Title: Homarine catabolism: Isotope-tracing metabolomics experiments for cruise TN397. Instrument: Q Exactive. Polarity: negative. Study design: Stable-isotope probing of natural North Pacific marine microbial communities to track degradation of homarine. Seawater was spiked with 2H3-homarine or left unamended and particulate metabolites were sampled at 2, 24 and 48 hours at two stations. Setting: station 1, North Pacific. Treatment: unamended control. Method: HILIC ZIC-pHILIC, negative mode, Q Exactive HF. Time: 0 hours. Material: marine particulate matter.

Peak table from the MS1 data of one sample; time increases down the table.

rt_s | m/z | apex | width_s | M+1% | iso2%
1085 | 98.9548 | 5.8e4 | 14 | - | -
1086 | 76.9902 | 2.4e5 | 181 | - | -
1086 | 99.0076 | 5.1e4 | 56 | - | -
1087 | 210.0591 | 2.6e5 | 23 | - | -
1087 | 222.9295 | 7.0e4 | 54 | - | -
1087 | 119.0353 | 6.8e4 | 31 | - | -
1088 | 85.0396 | 4.7e4 | 8 | - | -
1088 | 215.0094 | 4.6e4 | 10 | - | -
1089 | 214.0806 | 1.3e5 | 42 | - | -
1089 | 208.9496 | 4.8e4 | 11 | - | -
1089 | 212.1312 | 4.1e4 | 10 | - | -
1089 | 256.9466 | 4.1e4 | 8 | - | -
1089 | 116.9275 | 3.7e5 | 104 | - | -
1089 | 213.0737 | 1.5e5 | 8 | - | -
1089 | 283.6373 | 5.0e4 | 24 | - | -
1089 | 93.0002 | 4.2e4 | 7 | - | -
1089 | 283.6299 | 4.0e4 | 17 | - | -
1090 | 96.0192 | 6.4e4 | 38 | - | -
1090 | 185.0462 | 5.7e4 | 8 | - | -
1090 | 147.0556 | 5.0e4 | 9 | - | -
1090 | 112.0030 | 4.4e4 | 10 | - | -
1090 | 180.9574 | 4.4e4 | 22 | - | -
1092 | 61.1153 | 2.4e5 | 63 | - | -
1092 | 211.9115 | 5.8e4 | 7 | - | -
1092 | 80.0242 | 5.4e4 | 26 | - | -
1092 | 212.2362 | 5.0e4 | 6 | - | -
1092 | 170.0467 | 4.3e4 | 5 | - | -
1093 | 205.1595 | 6.6e4 | 44 | - | -
1093 | 169.0513 | 6.6e4 | 45 | - | -
1094 | 146.0351 | 1.9e5 | 23 | - | -
1094 | 140.9647 | 1.2e5 | 155 | - | -
1094 | 110.0430 | 1.2e5 | 20 | - | -
1094 | 158.0464 | 1.0e5 | 11 | - | -
1094 | 228.0888 | 7.3e4 | 8 | - | -
1094 | 191.9751 | 6.8e4 | 24 | - | -
1094 | 137.0540 | 4.6e4 | 19 | - | -
1094 | 214.9333 | 4.5e4 | 6 | - | -
1095 | 133.0591 | 9.8e4 | 22 | - | -
1095 | 149.0348 | 6.5e4 | 17 | - | -
1095 | 168.0407 | 6.1e4 | 6 | - | -
1095 | 125.0710 | 5.5e4 | 13 | - | -
1095 | 255.0999 | 5.3e4 | 5 | - | -
1095 | 92.0130 | 4.3e4 | 11 | - | -
1096 | 165.0774 | 1.0e5 | 48 | - | -
1096 | 61.0272 | 9.9e4 | 32 | - | -
1096 | 115.0291 | 9.9e4 | 14 | - | -
1096 | 61.0100 | 5.0e4 | 9 | - | -
1097 | 115.0502 | 6.2e4 | 28 | - | -
1097 | 188.0937 | 4.8e4 | 8 | - | -
1098 | 66.0165 | 6.0e4 | 5 | - | -
1098 | 102.0185 | 5.4e4 | 7 | - | -
1098 | 167.0568 | 5.3e4 | 23 | - | -
1098 | 149.9618 | 4.3e4 | 34 | - | -
1098 | 213.0893 | 4.1e4 | 8 | - | -
1099 | 119.0240 | 2.6e5 | 38 | - | -
1099 | 89.0133 | 2.4e5 | 29 | - | -
1099 | 116.0243 | 2.2e5 | 47 | - | -
1099 | 144.0558 | 2.0e5 | 32 | - | -
1099 | 94.0287 | 1.8e5 | 73 | - | -
1099 | 202.0731 | 1.7e5 | 45 | - | -
1099 | 198.0781 | 1.5e5 | 28 | - | -
1099 | 135.0302 | 1.4e5 | 22 | - | -
1099 | 164.0821 | 1.2e5 | 9 | - | -
1099 | 158.0352 | 9.4e4 | 27 | - | -
1099 | 191.0933 | 9.2e4 | 30 | - | -
1099 | 156.0559 | 9.0e4 | 28 | - | -
1099 | 200.0937 | 8.3e4 | 22 | - | -
1099 | 210.0783 | 8.3e4 | 21 | - | -
1099 | 200.0574 | 7.6e4 | 32 | - | -
1099 | 146.0544 | 7.3e4 | 53 | - | -
1099 | 135.0190 | 7.3e4 | 32 | - | -
1099 | 211.0735 | 6.7e4 | 21 | - | -
1099 | 196.0624 | 6.4e4 | 76 | - | -
1099 | 162.0301 | 6.4e4 | 38 | - | -
1099 | 155.0355 | 6.3e4 | 19 | - | -
1099 | 147.0555 | 5.7e4 | 32 | - | -
1099 | 230.1045 | 5.7e4 | 12 | - | -
1099 | 153.0297 | 4.7e4 | 17 | - | -
1099 | 144.0195 | 4.7e4 | 8 | - | -
1099 | 153.0661 | 4.6e4 | 13 | - | -
1101 | 176.0459 | 7.1e4 | 34 | - | -
1101 | 182.0565 | 4.7e4 | 12 | - | -
1102 | 108.0192 | 3.6e5 | 38 | - | -
1102 | 147.0667 | 2.9e5 | 49 | - | -
1102 | 111.0189 | 2.7e5 | 25 | - | -
1102 | 138.0663 | 2.5e5 | 51 | - | -
1102 | 84.0079 | 2.0e5 | 384 | - | -
1102 | 94.0035 | 1.4e5 | 18 | - | -
1102 | 112.0393 | 9.0e4 | 49 | - | -
1102 | 162.0777 | 8.5e4 | 48 | - | -
1102 | 168.0408 | 7.5e4 | 13 | - | -
1102 | 148.0620 | 6.6e4 | 21 | - | -
1102 | 146.0463 | 5.4e4 | 4 | - | -
1102 | 141.0660 | 5.0e4 | 33 | - | -
1102 | 127.0139 | 4.8e4 | 57 | - | -
1102 | 139.0615 | 4.2e4 | 7 | - | -
1102 | 173.0826 | 1.4e5 | 37 | - | -
1102 | 117.0197 | 1.0e5 | 18 | - | -
1102 | 205.0727 | 8.7e4 | 27 | - | -
1102 | 94.0399 | 7.0e4 | 49 | - | -
1102 | 149.0541 | 5.4e4 | 44 | - | -
1102 | 94.9632 | 5.4e4 | 17 | - | -
1102 | 190.0616 | 5.3e4 | 12 | - | -
1102 | 227.0575 | 4.2e4 | 42 | - | -
1103 | 207.0883 | 5.6e4 | 15 | - | -
1104 | 117.0911 | 4.2e4 | 14 | - | -
1105 | 61.0270 | 9.4e4 | 15 | - | -
1105 | 176.0823 | 7.5e4 | 9 | - | -
1105 | 243.0997 | 5.3e4 | 19 | - | -
1105 | 176.0572 | 5.2e4 | 11 | - | -
1105 | 185.0463 | 4.0e4 | 11 | - | -
1106 | 107.0240 | 5.1e5 | 39 | - | -
1106 | 157.0512 | 3.9e5 | 47 | 10 | -
1106 | 73.0157 | 2.2e5 | 36 | - | -
1106 | 133.0397 | 1.9e5 | 43 | - | -
1106 | 146.0715 | 1.6e5 | 20 | - | -
1106 | 96.0080 | 1.6e5 | 25 | - | -
1106 | 138.0300 | 1.6e5 | 23 | - | -
1106 | 134.0714 | 1.4e5 | 50 | - | -
1106 | 104.0243 | 1.3e5 | 26 | - | -
1106 | 201.0778 | 1.3e5 | 11 | - | -
1106 | 161.0825 | 1.2e5 | 23 | - | -
1106 | 184.0623 | 1.1e5 | 22 | - | -
1106 | 188.0573 | 9.6e4 | 6 | - | -
1106 | 185.0827 | 8.6e4 | 26 | - | -
1106 | 117.9276 | 7.1e4 | 51 | - | -
1106 | 84.0443 | 6.9e4 | 22 | - | -
1106 | 180.0773 | 6.8e4 | 27 | - | -
1106 | 204.0886 | 6.7e4 | 36 | - | -
1106 | 203.0569 | 5.6e4 | 9 | - | -
1106 | 108.0444 | 5.4e4 | 37 | - | -
1106 | 61.2216 | 5.3e4 | 10 | - | -
1106 | 149.0348 | 5.1e4 | 13 | - | -
1106 | 93.0195 | 5.0e4 | 16 | - | -
1107 | 190.0729 | 1.4e5 | 44 | - | -
1107 | 95.0603 | 7.9e4 | 24 | - | -
1107 | 203.0933 | 7.7e4 | 18 | - | -
1107 | 157.0114 | 5.7e4 | 23 | - | -
1107 | 199.0620 | 5.3e4 | 45 | - | -
1107 | 165.0407 | 4.8e4 | 37 | - | -
1107 | 164.0652 | 4.6e4 | 7 | - | -
1107 | 96.0444 | 4.6e4 | 14 | - | -
1107 | 137.0711 | 4.4e4 | 16 | - | -
1108 | 158.0715 | 7.2e4 | 41 | - | -
1108 | 256.9465 | 5.9e4 | 21 | - | -
1110 | 85.0032 | 5.5e4 | 78 | - | -
1111 | 93.0276 | 5.5e4 | 29 | - | -
1111 | 135.0384 | 5.5e4 | 12 | - | -
1112 | 115.0054 | 4.1e4 | 9 | - | -
1113 | 61.0368 | 7.0e4 | 8 | - | -
1113 | 182.0564 | 4.3e4 | 13 | - | -
1114 | 93.0447 | 6.6e4 | 69 | - | -
1114 | 99.0440 | 4.0e4 | 8 | - | -
1116 | 172.0509 | 4.1e4 | 15 | - | -
1117 | 194.9055 | 5.2e4 | 38 | - | -
1117 | 88.9869 | 4.3e4 | 6 | - | -
1118 | 61.0175 | 3.8e5 | 12 | - | -
1118 | 211.9119 | 5.1e4 | 16 | - | -
1118 | 155.0453 | 4.5e4 | 25 | - | -
1119 | 117.0448 | 6.6e4 | 46 | - | -
1119 | 176.0571 | 6.0e4 | 9 | - | -
1119 | 92.0130 | 5.8e4 | 15 | - | -
1119 | 230.1046 | 5.3e4 | 18 | - | -
1119 | 119.0352 | 5.3e4 | 6 | - | -
1119 | 78.9177 | 1.6e5 | 9 | - | -
1119 | 61.0359 | 1.5e5 | 13 | - | -
1119 | 134.8937 | 1.1e5 | 5 | - | -
1119 | 98.9548 | 1.1e5 | 4 | - | -
1119 | 154.0613 | 8.3e4 | 37 | - | -
1119 | 199.0733 | 4.6e4 | 9 | - | -
1119 | 156.0406 | 4.1e4 | 11 | - | -
1121 | 85.0396 | 7.5e4 | 15 | - | -
1121 | 137.0540 | 6.6e4 | 22 | - | -
1121 | 92.9588 | 5.9e4 | 97 | - | -
1121 | 180.0407 | 4.7e4 | 8 | - | -
1121 | 112.0505 | 4.6e4 | 16 | - | -
1122 | 167.0567 | 4.9e4 | 6 | - | -
1123 | 61.0271 | 9.7e4 | 19 | - | -
1123 | 180.0771 | 5.6e4 | 15 | - | -
1123 | 114.0550 | 4.5e4 | 20 | - | -
1124 | 110.0430 | 1.3e5 | 40 | - | -
1124 | 61.0048 | 7.5e4 | 34 | - | -
1124 | 228.0696 | 5.3e4 | 24 | - | -
1124 | 164.9387 | 4.3e4 | 30 | - | -
1125 | 61.0430 | 5.5e4 | 11 | - | -
1126 | 91.0389 | 5.8e4 | 134 | - | -
1126 | 148.0620 | 4.5e4 | 12 | - | -
1129 | 260.8736 | 5.1e4 | 11 | - | -
1131 | 260.8610 | 6.6e4 | 9 | - | -
1132 | 138.9312 | 1.4e5 | 10 | - | -
1132 | 78.9579 | 1.4e5 | 11 | - | -
1132 | 109.9409 | 4.2e4 | 26 | - | -
1132 | 158.9246 | 4.1e5 | 12 | - | -
1132 | 112.0030 | 5.0e4 | 7 | - | -
1133 | 141.0660 | 5.1e4 | 48 | - | -
1133 | 61.0087 | 4.3e4 | 8 | - | -
1134 | 146.9201 | 7.4e4 | 8 | - | -
1135 | 68.0242 | 4.6e4 | 12 | - | -
1136 | 115.0055 | 4.7e4 | 29 | - | -
1137 | 61.9981 | 1.1e5 | 15 | - | -
1137 | 61.0272 | 9.2e4 | 7 | - | -
1138 | 214.0806 | 7.6e4 | 8 | - | -
1139 | 172.0509 | 4.4e4 | 12 | - | -
1140 | 61.0045 | 9.0e4 | 10 | - | -
1140 | 149.9618 | 4.5e4 | 75 | - | -
1140 | 153.0296 | 4.2e4 | 17 | - | -
1141 | 180.0771 | 4.4e4 | 12 | - | -
1141 | 146.0464 | 4.1e4 | 8 | - | -
1143 | 232.0840 | 4.3e4 | 9 | - | -
1144 | 108.0443 | 4.0e4 | 12 | - | -
1145 | 61.0042 | 8.7e4 | 10 | - | -
1145 | 61.0368 | 6.9e4 | 22 | - | -
1145 | 92.9588 | 4.4e4 | 13 | - | -
1145 | 180.9575 | 4.4e4 | 28 | - | -
1146 | 107.0368 | 8.4e4 | 21 | - | -
1146 | 168.0771 | 5.4e4 | 9 | - | -
1146 | 162.0300 | 4.1e4 | 11 | - | -
1147 | 61.0269 | 8.8e4 | 10 | - | -
1147 | 96.0444 | 5.1e4 | 39 | - | -
1147 | 208.9495 | 4.4e4 | 16 | - | -
1147 | 150.9586 | 6.0e4 | 48 | - | -
1147 | 99.0076 | 4.9e4 | 15 | - | -
1147 | 80.0242 | 4.4e4 | 9 | - | -
1148 | 61.0011 | 3.4e5 | 9 | - | -
1148 | 84.0443 | 4.6e4 | 33 | - | -
1149 | 103.0389 | 4.0e4 | 15 | - | -
1150 | 199.1699 | 4.3e4 | 7 | - | -
1151 | 80.9157 | 2.4e5 | 10 | - | -
1151 | 98.9547 | 2.2e5 | 9 | - | -
1151 | 78.9177 | 2.1e5 | 11 | - | -
1151 | 134.8937 | 1.8e5 | 6 | - | -
1151 | 140.9183 | 4.5e4 | 8 | - | -
1152 | 120.0192 | 1.5e5 | 8 | - | -
1152 | 115.0502 | 6.9e4 | 35 | - | -
1152 | 148.0620 | 5.1e4 | 23 | - | -
1152 | 61.0092 | 5.1e4 | 27 | - | -
1152 | 177.0410 | 4.8e4 | 17 | - | -
1152 | 93.0195 | 4.6e4 | 37 | - | -
1152 | 147.0555 | 4.4e4 | 12 | - | -
1152 | 159.0303 | 4.4e4 | 4 | - | -
1152 | 199.0620 | 4.1e4 | 15 | - | -
1153 | 136.9391 | 1.6e5 | 6 | - | -
1153 | 149.0347 | 5.0e4 | 37 | - | -
1153 | 204.0885 | 4.8e4 | 23 | - | -
1153 | 158.0715 | 4.7e4 | 8 | - | -
1153 | 80.0106 | 4.1e4 | 15 | - | -
1154 | 225.0891 | 6.6e4 | 27 | - | -
1154 | 155.0355 | 5.1e4 | 24 | - | -
1154 | 199.0734 | 5.1e4 | 9 | - | -
1154 | 92.0130 | 4.3e4 | 8 | - | -
1154 | 121.0590 | 4.0e4 | 19 | - | -
1155 | 123.0383 | 4.7e4 | 9 | - | -
1155 | 127.0139 | 4.4e4 | 28 | - | -
1156 | 211.9120 | 6.7e4 | 14 | - | -
1157 | 207.9528 | 4.9e4 | 11 | - | -
1157 | 114.0550 | 4.8e4 | 10 | - | -
1157 | 198.9557 | 4.3e4 | 14 | - | -
1157 | 180.0774 | 4.2e4 | 5 | - | -
1158 | 61.0269 | 8.3e4 | 6 | - | -
1158 | 200.0573 | 5.2e4 | 22 | - | -
1158 | 112.0029 | 5.1e4 | 7 | - | -
1161 | 180.9575 | 4.5e4 | 6 | - | -
1161 | 256.9465 | 4.5e4 | 13 | - | -
1162 | 132.9833 | 3.8e5 | 331 | - | -
1162 | 194.9054 | 4.5e4 | 9 | - | -
1163 | 76.9902 | 2.7e5 | 81 | - | -
1163 | 68.0242 | 6.2e4 | 16 | - | -
1163 | 93.0002 | 5.8e4 | 90 | - | -
1163 | 211.0735 | 5.1e4 | 10 | - | -
1163 | 155.0453 | 4.7e4 | 21 | - | -
1163 | 132.0387 | 4.4e4 | 7 | - | -
1163 | 103.0390 | 4.3e4 | 15 | - | -
1163 | 162.0301 | 4.2e4 | 6 | - | -
1163 | 112.9845 | 4.1e4 | 25 | - | -
1164 | 199.0620 | 7.9e4 | 7 | - | -
1164 | 159.0304 | 6.5e4 | 11 | - | -
1164 | 205.1593 | 5.8e4 | 36 | - | -
1164 | 188.9538 | 5.5e4 | 41 | - | -
1164 | 164.0651 | 4.5e4 | 25 | - | -
1164 | 214.0803 | 1.1e5 | 36 | - | -
1164 | 61.9982 | 1.0e5 | 23 | - | -
1164 | 117.9276 | 5.4e4 | 24 | - | -
1164 | 182.0564 | 4.4e4 | 7 | - | -
1164 | 167.0568 | 4.0e4 | 15 | - | -
1165 | 164.9387 | 5.2e4 | 33 | - | -
1165 | 113.0233 | 4.2e4 | 7 | - | -
1166 | 82.9598 | 7.9e4 | 24 | - | -
1166 | 147.0556 | 5.1e4 | 9 | - | -
1166 | 200.0573 | 4.2e4 | 8 | - | -
1166 | 143.0705 | 4.2e4 | 9 | - | -
1167 | 123.0382 | 4.7e4 | 15 | - | -
1169 | 61.0270 | 1.1e5 | 34 | - | -
1169 | 92.9588 | 4.7e4 | 33 | - | -
1170 | 138.0300 | 1.5e5 | 78 | - | -
1170 | 158.0715 | 6.5e4 | 39 | - | -
1170 | 102.0185 | 5.5e4 | 27 | - | -
1170 | 168.0408 | 4.8e4 | 35 | - | -
1170 | 170.0465 | 4.5e4 | 7 | - | -
1170 | 207.0882 | 4.5e4 | 6 | - | -
1171 | 191.9751 | 5.3e4 | 10 | - | -
1171 | 108.0444 | 5.0e4 | 19 | - | -
1172 | 203.0570 | 5.3e4 | 15 | - | -
1173 | 205.1593 | 5.0e4 | 21 | - | -
1174 | 149.0348 | 6.5e4 | 48 | - | -
1174 | 176.0823 | 6.0e4 | 66 | - | -
1174 | 121.0590 | 5.8e4 | 20 | - | -
1174 | 68.0242 | 4.9e4 | 4 | - | -
1174 | 119.0434 | 4.9e4 | 9 | - | -
1174 | 92.0130 | 4.4e4 | 17 | - | -
1174 | 69.0163 | 4.3e4 | 7 | - | -
1175 | 124.0506 | 4.1e5 | 220 | - | -
1175 | 177.0775 | 2.0e5 | 19 | - | -
1175 | 173.0825 | 1.5e5 | 6 | - | -
1175 | 216.0890 | 1.2e5 | 7 | - | -
1175 | 191.0569 | 9.6e4 | 7 | - | -
1175 | 204.0885 | 7.0e4 | 18 | - | -
1175 | 126.0299 | 6.9e4 | 9 | - | -
1175 | 119.0352 | 6.3e4 | 10 | - | -
1175 | 165.0406 | 5.7e4 | 31 | - | -
1175 | 167.0568 | 5.6e4 | 4 | - | -
1175 | 135.0383 | 5.1e4 | 12 | - | -
1175 | 112.0029 | 4.8e4 | 16 | - | -
1175 | 162.0302 | 4.3e4 | 7 | - | -
1176 | 108.0192 | 3.8e5 | 61 | - | -
1176 | 159.0668 | 3.2e5 | 97 | - | -
1176 | 137.0347 | 2.5e5 | 74 | - | -
1176 | 186.0779 | 2.3e5 | 73 | - | -
1176 | 172.0622 | 1.7e5 | 18 | - | -
1176 | 202.0730 | 1.7e5 | 17 | - | -
1176 | 108.0556 | 1.5e5 | 18 | - | -
1176 | 161.0825 | 1.3e5 | 8 | - | -
1176 | 160.0621 | 1.2e5 | 12 | - | -
1176 | 174.0666 | 9.4e4 | 21 | - | -
1176 | 201.0778 | 9.3e4 | 7 | - | -
1176 | 162.0777 | 8.0e4 | 10 | - | -
1176 | 191.0933 | 7.9e4 | 36 | - | -
1176 | 176.0572 | 7.7e4 | 8 | - | -
1176 | 183.0670 | 7.2e4 | 37 | - | -
1176 | 143.0354 | 6.2e4 | 4 | - | -
1176 | 176.0459 | 6.1e4 | 63 | - | -
1176 | 96.0192 | 5.7e4 | 106 | - | -
1176 | 177.0411 | 5.1e4 | 14 | - | -
1176 | 118.0036 | 5.1e4 | 15 | - | -
1176 | 241.0845 | 5.0e4 | 6 | - | -
1176 | 196.0624 | 4.6e4 | 11 | - | -
1176 | 243.0999 | 4.4e4 | 14 | - | -
1177 | 61.1153 | 2.2e5 | 15 | - | -
1177 | 93.0447 | 6.5e4 | 34 | - | -
1177 | 122.0237 | 6.3e4 | 25 | - | -
1178 | 99.0076 | 4.5e4 | 16 | - | -
1179 | 256.9465 | 4.0e4 | 23 | - | -
1180 | 95.0603 | 7.5e4 | 71 | - | -
1181 | 283.2645 | 6.2e4 | 36 | - | -
1181 | 88.0393 | 4.1e4 | 10 | - | -
1182 | 61.0361 | 9.9e4 | 12 | - | -
1182 | 173.1037 | 5.0e4 | 15 | - | -
1183 | 214.0809 | 9.3e4 | 27 | - | -
1183 | 226.9072 | 4.5e4 | 10 | - | -
1183 | 68.0242 | 4.3e4 | 10 | - | -
1184 | 196.0622 | 6.2e4 | 7 | - | -
1184 | 85.0031 | 5.4e4 | 80 | - | -
1184 | 188.0936 | 4.7e4 | 16 | - | -
1184 | 137.0711 | 4.2e4 | 31 | - | -
1185 | 61.0068 | 7.5e4 | 10 | - | -
1187 | 137.9396 | 1.4e5 | 101 | - | -
1188 | 117.0197 | 1.1e5 | 11 | - | -
1188 | 96.0444 | 5.5e4 | 60 | - | -
1188 | 172.0509 | 4.7e4 | 38 | - | -
1189 | 230.1047 | 5.3e4 | 49 | - | -
1189 | 108.0444 | 4.9e4 | 21 | - | -
1189 | 144.9745 | 4.3e4 | 12 | - | -
1190 | 107.0368 | 7.5e4 | 13 | - | -
1190 | 169.0513 | 5.5e4 | 64 | - | -
1190 | 180.9575 | 5.2e4 | 21 | - | -
1191 | 123.0302 | 5.6e4 | 25 | - | -
1191 | 207.0883 | 5.4e4 | 12 | - | -
1191 | 167.0568 | 5.3e4 | 13 | - | -
1191 | 165.0407 | 4.8e4 | 6 | - | -
1191 | 92.9588 | 4.4e4 | 30 | - | -
1191 | 144.0195 | 4.2e4 | 8 | - | -
1192 | 61.0361 | 1.2e5 | 11 | - | -
1192 | 143.0354 | 6.8e4 | 21 | - | -
1192 | 141.0296 | 5.2e4 | 45 | - | -
1192 | 125.0710 | 4.7e4 | 101 | - | -
1192 | 122.0237 | 4.4e4 | 18 | - | -
1192 | 61.0088 | 5.5e4 | 12 | - | -
1193 | 115.0502 | 6.6e4 | 35 | - | -
1194 | 102.0549 | 6.6e4 | 135 | - | -
1195 | 243.0997 | 4.6e4 | 8 | - | -
1196 | 228.0697 | 5.4e4 | 49 | - | -
1197 | 61.9981 | 9.9e4 | 23 | - | -
1197 | 174.0779 | 9.2e4 | 8 | - | -
1197 | 153.0298 | 6.4e4 | 17 | - | -
1197 | 141.0660 | 5.6e4 | 29 | - | -
1197 | 112.0505 | 5.5e4 | 20 | - | -
1197 | 165.0407 | 4.9e4 | 7 | - | -
1197 | 102.0185 | 4.9e4 | 11 | - | -
1197 | 199.0734 | 4.6e4 | 17 | - | -
1197 | 66.0166 | 4.2e4 | 7 | - | -
1197 | 190.0617 | 4.2e4 | 14 | - | -
